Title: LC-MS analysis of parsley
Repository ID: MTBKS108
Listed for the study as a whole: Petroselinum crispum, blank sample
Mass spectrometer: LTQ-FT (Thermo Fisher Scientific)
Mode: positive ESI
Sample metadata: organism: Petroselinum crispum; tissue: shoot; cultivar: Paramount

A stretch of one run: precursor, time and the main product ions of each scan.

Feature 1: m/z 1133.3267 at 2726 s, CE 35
470.2657 50
596.6155 38
863.8447 100
885.2946 59
894.3805 32
1104.5295 50

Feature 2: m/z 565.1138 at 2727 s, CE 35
271.0918 100
433.1017 44

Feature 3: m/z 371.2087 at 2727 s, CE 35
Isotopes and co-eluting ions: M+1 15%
129.8671 13
133.0751 21
136.0931 15
155.1901 14
173.1319 27
191.2303 64
209.1111 100
212.9505 9
242.2419 14
246.1017 16
289.8251 10
297.3339 16
310.2691 23
326.7863 15
328.2747 10
341.1129 37
353.3011 80
361.9679 24
363.3926 12

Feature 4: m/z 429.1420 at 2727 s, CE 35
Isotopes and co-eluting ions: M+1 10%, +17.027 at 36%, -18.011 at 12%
266.9848 28
288.1871 18
309.3256 22
383.3522 14
387.1634 29
401.3730 14
410.2535 62
411.3040 100

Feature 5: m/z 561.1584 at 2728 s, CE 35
398.4821 100
498.5436 49
499.5253 75
530.5562 80
542.0623 50
543.1226 59

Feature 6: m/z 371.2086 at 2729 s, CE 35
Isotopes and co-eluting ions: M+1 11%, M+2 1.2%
133.0580 51
137.1425 7
190.9853 66
203.1450 6
208.9640 84
215.2255 5
241.0395 6
245.2289 7
313.1165 4
315.2816 23
321.3515 10
324.4002 11
327.1550 34
335.9731 6
339.0842 13
342.1660 4
352.1777 7
353.2784 100
356.1947 5
357.3785 4
362.4273 13
363.1622 4
371.2042 4

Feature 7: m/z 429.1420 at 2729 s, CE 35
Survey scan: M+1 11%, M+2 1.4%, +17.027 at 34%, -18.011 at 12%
192.0897 45
203.2136 100
257.1400 29
297.1788 49
311.0671 45
334.1692 29
341.1538 49
357.2516 61
367.4167 53
385.2458 92
401.3167 46
402.4853 93
410.3261 49
411.2479 65
412.2437 53
420.3828 77

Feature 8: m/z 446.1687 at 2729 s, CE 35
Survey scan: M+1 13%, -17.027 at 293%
173.0870 11
181.0981 14
189.0472 8
204.9506 66
223.1182 13
247.1495 29
266.2417 4
271.2346 7
289.1165 21
324.1695 5
341.7890 5
375.1531 10
393.0924 87
400.3387 3
402.3867 3
411.1972 23
427.3635 5
428.4152 25
429.0869 100

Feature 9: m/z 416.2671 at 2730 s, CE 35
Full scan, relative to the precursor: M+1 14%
133.0772 3
147.1363 4
209.0139 100
223.2709 3
237.0063 4
280.1603 4
338.2456 6
371.0425 93
398.1886 17
399.4185 5

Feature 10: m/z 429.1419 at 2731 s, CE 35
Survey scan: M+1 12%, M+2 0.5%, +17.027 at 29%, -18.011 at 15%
162.8608 16
182.1304 16
184.7913 13
189.1716 20
247.1978 35
265.0721 27
272.1909 13
289.0839 15
307.2075 24
321.0788 16
333.9786 15
337.3176 14
348.2265 14
351.2965 24
367.4267 22
382.3029 21
384.3240 27
393.1439 40
398.0703 27
404.0261 13
410.4408 100
411.2191 24
411.8605 23
414.4158 16
427.3079 14

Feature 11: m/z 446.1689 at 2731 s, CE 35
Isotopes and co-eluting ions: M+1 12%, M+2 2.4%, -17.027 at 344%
172.9890 12
181.0945 20
189.0686 5
204.9903 64
223.0936 29
246.9911 25
271.1136 8
289.1005 20
375.0262 12
392.9823 80
401.3499 4
411.1197 40
428.0154 15
428.9811 100
436.9922 3

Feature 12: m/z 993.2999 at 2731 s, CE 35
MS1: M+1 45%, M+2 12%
451.0222 62
541.5654 74
588.8717 62
613.1772 45
682.9410 66
711.9715 62
838.0869 93
885.3055 91
906.4530 100
907.6331 49
974.3798 49

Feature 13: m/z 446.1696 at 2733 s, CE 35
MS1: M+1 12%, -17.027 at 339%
144.9153 5
173.0551 16
180.9807 21
189.0334 10
205.0297 66
222.9491 33
230.9795 3
247.1212 33
271.1646 6
289.1822 20
375.1517 4
392.9915 100
411.1281 31
427.3452 4
428.3701 20
428.9806 80

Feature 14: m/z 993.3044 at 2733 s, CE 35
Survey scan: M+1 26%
784.1711 100
917.6163 77
946.9161 63
974.4502 96

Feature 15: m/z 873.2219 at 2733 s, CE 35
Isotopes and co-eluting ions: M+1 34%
271.1786 10
287.0964 83
329.1384 23
339.1037 23
534.5632 12
535.4529 47
550.9254 10
559.2536 9
561.2681 13
577.3353 9
587.1448 18
607.2490 23
608.7216 12
625.1346 40
642.9352 19
657.2567 10
667.2296 25
669.4891 9
679.5786 13
710.7022 43
739.2560 13
811.5572 9
819.5251 9
827.3790 22
836.9158 35
840.3019 18
855.0539 100
857.4417 14

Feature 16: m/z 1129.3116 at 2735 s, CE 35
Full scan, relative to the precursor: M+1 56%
653.4133 67
931.1281 71
937.6858 48
966.2594 100
1081.3826 52
1110.8284 75

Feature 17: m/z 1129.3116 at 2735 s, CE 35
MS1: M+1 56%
434.2939 16
629.1439 14
647.6628 16
697.6438 12
1029.1536 17
1111.0687 100
1112.1650 12
1112.8975 18

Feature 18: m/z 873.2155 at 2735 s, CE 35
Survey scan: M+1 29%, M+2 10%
287.1316 26
321.2771 4
329.2018 21
338.9695 10
395.3177 4
444.3373 5
486.2925 7
517.3102 14
519.1775 4
529.1354 7
535.2396 100
559.4003 6
562.3002 5
577.0242 11
587.2583 6
607.3539 6
613.3979 4
624.3098 9
624.9683 18
651.2700 4
667.3077 9
710.2988 11
711.3327 22
753.4710 3
820.3616 6
827.0189 5
854.5414 11
855.2106 33

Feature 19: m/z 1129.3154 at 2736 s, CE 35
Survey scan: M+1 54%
768.4583 62
804.6400 59
1101.7894 94
1111.4470 100

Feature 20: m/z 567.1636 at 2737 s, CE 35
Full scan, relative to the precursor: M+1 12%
271.0772 100
272.0834 87
273.0430 75
404.3707 4
405.2650 7
433.0685 19
434.1483 41
435.0968 78

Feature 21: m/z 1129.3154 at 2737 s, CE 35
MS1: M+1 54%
773.5436 49
774.4249 21
888.1530 50
937.6469 21
954.1914 29
1054.2128 34
1099.8723 36
1111.6171 100

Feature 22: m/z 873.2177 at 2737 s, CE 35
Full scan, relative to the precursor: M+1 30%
287.1394 34
329.1789 23
339.0143 9
352.9919 4
395.2844 3
425.2430 5
499.2127 3
517.1385 5
535.1403 100
541.1381 3
559.0380 8
577.2236 24
587.3598 4
607.3259 6
623.8815 4
625.2401 19
649.2408 3
693.7453 3
710.3439 12
711.0854 9
837.0757 6
855.0455 44

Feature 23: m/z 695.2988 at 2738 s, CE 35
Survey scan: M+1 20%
271.1733 20
315.1953 5
343.2140 6
344.2597 5
475.3374 13
506.3548 7
511.2204 6
519.2921 49
530.3603 6
531.4809 5
532.6011 6
538.2844 100
565.3522 4
609.2666 7
633.6089 5
634.4390 5
644.2592 14
645.3694 6
649.0442 6
650.2136 7
651.3345 17
657.9915 6
659.3822 28
663.4303 8
666.5408 4
667.6293 5
676.3787 89
677.3953 84

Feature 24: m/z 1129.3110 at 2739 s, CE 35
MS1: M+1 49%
479.3730 62
951.6946 46
1075.9697 68
1097.3105 100
1110.6206 96

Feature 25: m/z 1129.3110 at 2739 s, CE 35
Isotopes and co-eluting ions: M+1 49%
611.0200 49
909.7937 37
979.3983 62
982.4919 25
987.0377 40
998.2151 100
1053.3674 34
1070.3134 37
1093.1683 43
1110.8247 37
1111.5118 40

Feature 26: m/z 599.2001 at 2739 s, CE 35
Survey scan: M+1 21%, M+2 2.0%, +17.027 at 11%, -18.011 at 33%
240.1687 6
271.2130 39
283.3073 8
292.3064 6
313.3571 9
346.8024 7
351.1633 75
357.2774 10
362.8375 8
418.3523 5
423.6600 22
436.8535 7
443.4810 7
497.4315 5
505.4056 8
509.4495 12
513.1500 17
517.2635 20
517.9260 11
544.6279 9
553.5692 18
555.2119 32
562.4720 5
563.6762 7
571.4005 15
580.4699 9
581.4020 100
584.3983 5

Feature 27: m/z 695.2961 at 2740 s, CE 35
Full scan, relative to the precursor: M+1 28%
271.0631 15
319.2868 3
337.8355 3
343.2590 7
344.1713 7
475.3262 10
519.3774 65
531.2803 5
533.2257 7
538.2164 100
547.2239 7
563.0046 6
565.3846 3
600.4996 4
627.3360 3
635.7789 3
644.0380 4
650.3696 7
651.3710 25
658.3068 6
659.3359 31
662.5134 8
663.1675 7
676.3133 87
677.2949 63

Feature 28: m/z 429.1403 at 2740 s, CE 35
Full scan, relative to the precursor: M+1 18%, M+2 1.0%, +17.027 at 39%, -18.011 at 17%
173.1308 35
205.1373 29
207.0795 10
221.2579 9
226.2359 10
247.2123 20
267.1935 23
275.2879 9
289.3019 16
292.0393 8
317.2273 8
321.7082 12
345.1773 11
357.0574 11
367.2482 8
376.0906 10
383.2146 24
385.3758 42
386.3418 8
393.3271 37
394.2633 13
407.2542 16
410.7374 32
411.4279 100
412.2676 47
415.4739 12
420.2652 14
420.9146 21

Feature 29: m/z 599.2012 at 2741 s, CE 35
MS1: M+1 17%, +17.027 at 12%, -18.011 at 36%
271.1928 11
315.1675 4
324.3105 5
330.9869 4
336.3496 4
351.1046 73
361.2044 4
365.4031 5
377.2047 4
407.4377 5
419.5083 5
423.3719 12
436.4590 7
437.3514 11
469.4533 9
496.4311 5
513.3786 5
516.9533 4
518.2803 4
527.5369 7
533.9390 5
536.2608 4
553.4525 5
555.3354 6
563.3918 5
564.4332 4
581.2857 100
582.7255 4

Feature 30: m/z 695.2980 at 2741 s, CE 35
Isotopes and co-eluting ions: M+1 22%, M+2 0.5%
271.1113 11
320.2452 5
337.1845 3
344.3785 7
475.2567 5
506.0880 3
511.2695 4
519.3623 42
538.2977 58
547.3941 4
562.9391 4
565.2939 3
644.2015 6
650.2167 5
651.3932 27
657.9829 5
659.2214 24
663.2550 11
676.3777 100
677.4055 54

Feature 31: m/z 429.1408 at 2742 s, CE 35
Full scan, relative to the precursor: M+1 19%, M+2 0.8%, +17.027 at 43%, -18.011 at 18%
149.1661 5
181.1707 4
204.9410 13
215.8304 4
222.0983 6
223.1971 5
247.1934 28
251.0903 5
254.9678 5
256.3148 4
262.1922 7
271.1155 9
286.1009 5
289.3242 8
310.3063 5
317.3632 5
370.8127 6
385.3113 44
393.1656 21
394.4527 6
399.3672 4
402.7233 10
411.2411 100
412.2604 14
415.1542 7

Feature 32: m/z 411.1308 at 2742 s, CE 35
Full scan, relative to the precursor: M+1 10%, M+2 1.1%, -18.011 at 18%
137.0280 18
163.1752 7
189.0461 7
205.0830 12
225.1267 7
231.2674 13
247.1712 14
267.2282 14
269.0288 13
271.2444 8
288.1328 6
323.2242 12
325.8033 8
353.3524 8
360.8504 8
364.3589 7
365.2514 31
366.3108 9
367.2865 10
368.1201 6
374.2803 8
379.0405 9
381.0956 17
383.2294 8
388.7084 8
392.4636 81
393.3348 100
394.3960 9

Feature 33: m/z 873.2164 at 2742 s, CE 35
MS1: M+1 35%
287.1239 15
288.0974 4
321.1380 4
329.1303 23
339.0977 9
395.3109 6
425.2799 4
499.1042 4
517.1567 5
535.1805 100
536.0747 13
558.9243 4
577.0924 11
587.1868 4
607.0696 9
625.1040 30
626.1557 9
710.9686 5
715.2982 3
837.2465 4
855.1097 25
856.1169 6
856.7213 4
859.0579 4

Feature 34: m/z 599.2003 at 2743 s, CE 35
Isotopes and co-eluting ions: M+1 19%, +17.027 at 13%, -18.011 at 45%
243.1162 8
255.2470 17
261.1958 9
271.0253 19
303.2804 9
351.1371 100
369.2910 6
418.6652 8
419.3719 5
423.3099 19
432.0932 7
436.3699 11
470.1827 11
478.8211 4
497.3871 5
498.1428 5
512.9257 31
519.1782 22
526.3843 5
552.8165 11
554.6921 8
555.3657 30
569.2183 4
571.2264 8
580.1280 5
580.7288 17
581.4191 56
583.4678 16

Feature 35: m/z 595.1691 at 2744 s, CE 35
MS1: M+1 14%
301.1396 100
433.2446 6
463.0746 42

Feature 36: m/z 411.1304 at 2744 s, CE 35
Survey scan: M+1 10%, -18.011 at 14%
162.9965 6
174.7868 9
197.0041 6
197.9550 5
198.9212 7
208.2612 6
213.1884 9
231.0898 18
238.1300 7
248.1264 6
251.2435 9
259.1932 5
267.1277 6
288.1637 7
289.0460 10
293.0416 5
309.0374 5
323.2657 19
351.1496 5
367.9977 14
369.0980 5
370.4372 14
382.3008 6
383.2342 28
392.2802 23
393.2273 100
396.2572 6
401.7263 9

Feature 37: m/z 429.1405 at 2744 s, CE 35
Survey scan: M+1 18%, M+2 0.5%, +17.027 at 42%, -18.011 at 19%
157.0468 7
178.0011 9
199.0729 7
203.0872 7
205.0873 7
229.1713 14
233.0791 7
250.1928 7
267.2311 15
271.1699 15
288.8157 8
295.2123 8
309.9311 8
323.7000 10
325.2144 13
348.2515 11
368.3601 7
371.2277 23
383.0793 9
384.2015 7
385.2815 30
393.2946 55
395.1819 14
402.4474 9
404.7469 13
407.7811 14
411.3058 100
412.4344 56

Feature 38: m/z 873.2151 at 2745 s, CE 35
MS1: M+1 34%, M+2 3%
287.1697 38
317.1223 3
321.1909 7
329.1474 22
339.1273 11
394.9823 4
425.1181 7
425.9008 3
499.3063 4
535.1601 100
536.2258 9
571.7921 3
577.1694 17
625.1629 29
649.2212 6
710.9849 7
712.2569 4
749.0530 4
829.4367 5
837.8608 9
855.1363 21
855.9553 17

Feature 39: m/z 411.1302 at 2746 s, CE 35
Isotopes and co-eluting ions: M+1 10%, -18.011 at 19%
164.0147 8
174.9777 4
177.1263 5
190.1363 4
195.0069 12
203.1314 10
207.0763 7
217.2693 3
229.0943 5
247.1738 6
248.3116 8
271.0757 4
288.9731 16
297.2511 5
319.3891 4
323.2112 8
325.3435 11
329.2285 8
351.1007 11
353.2247 5
357.2511 6
365.1190 8
367.4491 18
368.7887 12
380.3405 10
383.0981 8
392.2302 26
393.2629 100

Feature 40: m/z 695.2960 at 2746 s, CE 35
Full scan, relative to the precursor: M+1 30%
271.2686 10
373.2435 4
475.3278 14
506.1962 3
510.5287 4
519.2632 82
520.3681 23
538.2762 69
539.2535 18
547.2602 5
563.1839 7
615.3627 3
619.8479 4
622.1517 4
628.4033 3
631.3067 6
645.3278 11
649.4743 8
650.2954 3
651.3247 29
652.3469 18
659.2952 100
660.2954 37
663.3931 20
664.3394 7
676.7697 15
677.4119 72
678.3467 46

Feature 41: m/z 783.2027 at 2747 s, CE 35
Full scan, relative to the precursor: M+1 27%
271.1837 22
519.2141 66
651.1293 100
765.2962 3

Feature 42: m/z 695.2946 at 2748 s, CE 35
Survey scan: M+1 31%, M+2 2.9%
258.9316 3
271.2943 9
339.3455 3
373.2329 3
475.2917 16
476.2451 8
510.4758 4
519.2454 69
520.2407 20
538.1351 88
539.2601 18
563.0485 3
610.3298 3
613.8312 3
631.2748 5
645.6691 3
649.7132 4
650.8146 5
651.4435 17
652.4134 10
659.2582 100
660.3626 43
663.1964 11
664.2603 8
667.4935 13
668.3195 4
677.2346 51
678.2005 28

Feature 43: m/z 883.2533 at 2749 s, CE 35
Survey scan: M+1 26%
317.1935 100
359.2219 14
425.1500 5
547.2516 12
565.1911 19
617.1406 5
634.6353 12
635.2629 81
847.1266 4
864.8898 16
865.5799 4

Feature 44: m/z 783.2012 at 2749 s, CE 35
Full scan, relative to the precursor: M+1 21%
271.1432 16
403.2029 4
519.2458 54
651.1432 100

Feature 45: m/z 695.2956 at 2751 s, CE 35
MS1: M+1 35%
271.1906 12
339.2053 5
475.3273 7
506.1671 5
519.2324 33
520.2106 15
533.2737 15
534.2863 3
538.2121 54
539.3017 14
547.5048 5
564.1026 3
610.1025 3
613.4106 4
614.2083 4
619.7823 3
627.1132 3
651.2914 25
652.2950 6
659.2978 100
660.2562 45
663.4309 18
667.4299 14
676.6752 7
677.3651 42
678.3212 24

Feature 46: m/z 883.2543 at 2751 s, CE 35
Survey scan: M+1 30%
317.1910 100
359.2090 20
383.2830 3
425.2571 6
547.2419 15
565.2480 20
617.2960 3
635.1497 96
659.3886 3
677.1555 7
847.0228 3
864.3720 4
865.3060 11

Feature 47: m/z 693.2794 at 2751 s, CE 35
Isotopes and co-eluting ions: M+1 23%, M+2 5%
301.2590 7
319.2344 9
337.1393 14
343.3069 9
643.0563 7
657.3043 11
674.5423 11
675.3657 100

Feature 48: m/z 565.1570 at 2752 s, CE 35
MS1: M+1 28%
271.1097 100
403.1827 3
433.1053 44

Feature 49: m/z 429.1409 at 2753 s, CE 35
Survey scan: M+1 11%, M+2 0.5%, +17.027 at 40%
131.0446 11
137.0824 12
191.1764 27
199.0016 29
204.8318 25
217.1335 14
259.2053 11
270.8158 12
289.0635 10
290.1653 12
303.2041 9
322.2816 10
334.2124 10
340.8309 9
343.3513 12
348.2592 11
351.0472 18
353.2473 9
364.3496 13
367.2814 16
384.2655 28
385.1922 61
391.9211 9
393.2763 18
399.2429 12
401.7841 15
410.2917 53
411.3392 100

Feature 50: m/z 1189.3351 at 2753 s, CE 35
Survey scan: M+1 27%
779.8239 53
833.9446 52
891.9301 98
1008.4753 55
1018.5649 100
1139.0276 52
1170.8165 79

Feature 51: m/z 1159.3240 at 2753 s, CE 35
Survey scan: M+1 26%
541.2203 43
818.6874 55
996.4926 33
1008.5035 97
1027.6870 33
1114.7137 52
1115.4381 49
1140.1925 100
1141.1743 33
